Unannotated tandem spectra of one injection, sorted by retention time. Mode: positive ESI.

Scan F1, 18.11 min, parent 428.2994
57.0741:2 73.0298:1 88.1134:4 89.0621:1 100.1093:2 100.1264:1 102.1261:12 121.0646:6 133.0813:1 165.0916:4 177.1211:2 271.1536:24 299.1447:11 306.0141:1 307.8860:1 307.9059:2 349.8941:1 428.3008:100

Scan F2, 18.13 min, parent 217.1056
71.9597:21 98.9759:44 114.9147:4 156.8905:4 157.0128:28 158.0186:4 217.1075:100

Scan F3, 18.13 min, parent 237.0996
54.9868:5 98.9747:100 158.9948:44 159.0334:61 219.0637:32 219.0895:42 219.0977:32

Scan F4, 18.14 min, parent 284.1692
73.0298:10 88.1133:6 89.0619:12 102.9681:3 133.0858:12 177.1083:7 225.1170:4 239.1468:100 249.1388:4 267.1411:66 284.1718:41

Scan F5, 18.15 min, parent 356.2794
73.0306:10 89.0611:17 121.0635:8 121.0717:4 133.0867:11 165.0972:22 177.1060:10 205.1060:7 227.1272:100 282.2897:5 283.1741:42 311.1698:30 339.1645:10 339.2088:6 339.2560:35 356.2772:92

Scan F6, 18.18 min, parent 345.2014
98.9850:13 152.0657:9 174.9943:4 175.9941:5 181.0092:15 181.0146:26 225.0046:20 240.9642:28 252.0038:21 254.9314:3 262.9835:36 284.9560:6 284.9703:6 285.0664:15 301.0815:13 328.0114:42 328.0811:100

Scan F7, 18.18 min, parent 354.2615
57.0730:3 87.0470:3 88.1118:15 91.0511:4 117.0164:6 121.0667:18 135.0858:2 143.1203:2 205.0768:2 205.1030:2 207.0837:8 271.1803:2 273.1875:7 319.2301:29 319.2477:5 337.1496:26 337.2277:10 354.2632:100

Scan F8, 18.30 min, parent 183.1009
105.0328:17 141.0985:100 165.0664:22

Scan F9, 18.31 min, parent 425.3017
59.0607:19 156.9629:10 156.9797:17 172.9783:88 190.9865:11 198.9749:19 214.9157:12 215.0223:14 216.9685:32 234.9106:8 258.9784:4 258.9966:4 259.0102:4 259.0238:4 261.0038:13 261.0164:4 261.0471:4 282.9742:9 304.8828:14 304.9123:89 304.9456:9 304.9801:9 364.9772:100 381.0238:63 425.3021:43

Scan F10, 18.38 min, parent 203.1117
83.0025:58 101.0102:51 143.0146:9 143.0549:100 203.1092:41

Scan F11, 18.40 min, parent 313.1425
91.0558:69 149.0219:100 183.0974:10 184.1053:12 184.1158:7 205.0874:33 238.8594:8 240.1646:6 313.1426:64

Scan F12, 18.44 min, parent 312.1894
73.0296:47 89.0610:16 121.0724:11 133.0775:9 133.0868:6 133.0954:9 161.0864:12 165.0872:13 183.1023:100 205.1063:18 211.1548:11 225.1642:11 239.1505:91 249.1283:12 267.1439:85 295.1318:28 295.1438:4 295.1576:8 295.1833:34

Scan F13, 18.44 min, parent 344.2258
98.9850:32 133.0878:9 152.0626:5 153.0711:5 174.9931:24 215.0275:9 233.0321:8 251.0011:27 327.0063:61 327.0768:100 327.1981:13 327.2147:6

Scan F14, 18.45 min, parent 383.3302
112.9231:11 130.9322:31 158.9585:4 170.9677:12 172.9779:18 174.9222:3 180.9799:4 201.0076:7 216.9790:7 218.9462:28 219.0130:4 234.9824:5 236.9411:3 256.9629:10 257.0066:5 260.9282:3 260.9659:2 260.9932:2 262.9012:10 262.9631:5 263.0231:3 271.1585:3 277.0282:4 278.9754:15 279.0522:3 322.9562:6 322.9882:81 338.9999:16 339.0208:6 383.3328:100

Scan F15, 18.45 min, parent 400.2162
88.1131:15 121.0677:7 256.9631:25 257.9703:23 271.1496:55 317.9279:5 327.2044:29 338.9681:24 339.9713:97 355.1881:9 355.2075:18 383.2805:72 400.2212:100

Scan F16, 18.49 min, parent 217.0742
98.9758:100 114.9176:9 157.0164:92 158.0115:10

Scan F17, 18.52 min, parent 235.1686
57.0714:3 57.0792:2 86.0930:2 86.1014:2 98.9770:2 156.0723:4 156.9303:4 157.0156:13 179.1086:15 192.8826:4 216.8920:3 216.9497:11 217.0765:2 218.1107:6 235.1717:100

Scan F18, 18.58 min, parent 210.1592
59.0544:12 73.0237:6 87.0452:29 105.0313:7 109.0358:5 117.0892:5 126.0641:20 168.1137:35 175.0951:85 193.1097:25 210.1622:100

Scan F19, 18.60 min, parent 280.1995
54.9895:3 98.9760:100 99.9796:21 149.0247:6 150.0257:4 158.9969:42 159.0334:59 160.0000:25 160.0357:49 160.0689:3 196.1047:4 201.0450:7 202.0476:16 219.0554:6 219.0923:9 220.0224:5 220.0579:18 220.0948:30 238.1587:9 252.1659:3 280.2027:10

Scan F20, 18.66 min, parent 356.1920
73.0301:12 88.1136:2 89.0609:10 121.0644:6 133.0852:12 165.0907:9 177.1112:9 205.1099:6 209.1234:2 227.1270:56 239.1457:2 283.1722:31 295.9544:4 311.1717:25 339.1633:3 339.1919:2 339.2548:11 356.1913:100

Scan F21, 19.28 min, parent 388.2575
88.1156:5 111.0450:6 129.0559:9 133.0857:13 259.1877:60 328.0862:40 371.2228:58 371.2379:8 371.2993:8 371.3076:21 371.3205:69 388.2542:100

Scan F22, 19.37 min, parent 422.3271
88.1161:2 100.1130:40 154.9351:12 198.9566:7 256.0228:4 257.0012:68 257.9597:12 258.0005:57 300.9868:13 301.9818:30 339.1596:13 339.9739:27 362.0538:14 422.3212:100

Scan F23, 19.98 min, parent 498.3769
88.1139:21 316.9171:9 344.9390:22 372.9732:100 385.0067:18 463.0966:11 498.3815:68

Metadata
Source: Homo sapiens
Treatment: one hour after acute exercise
Material: subcutaneous adipose tissue
Method: QTOF positive mode
Dataset: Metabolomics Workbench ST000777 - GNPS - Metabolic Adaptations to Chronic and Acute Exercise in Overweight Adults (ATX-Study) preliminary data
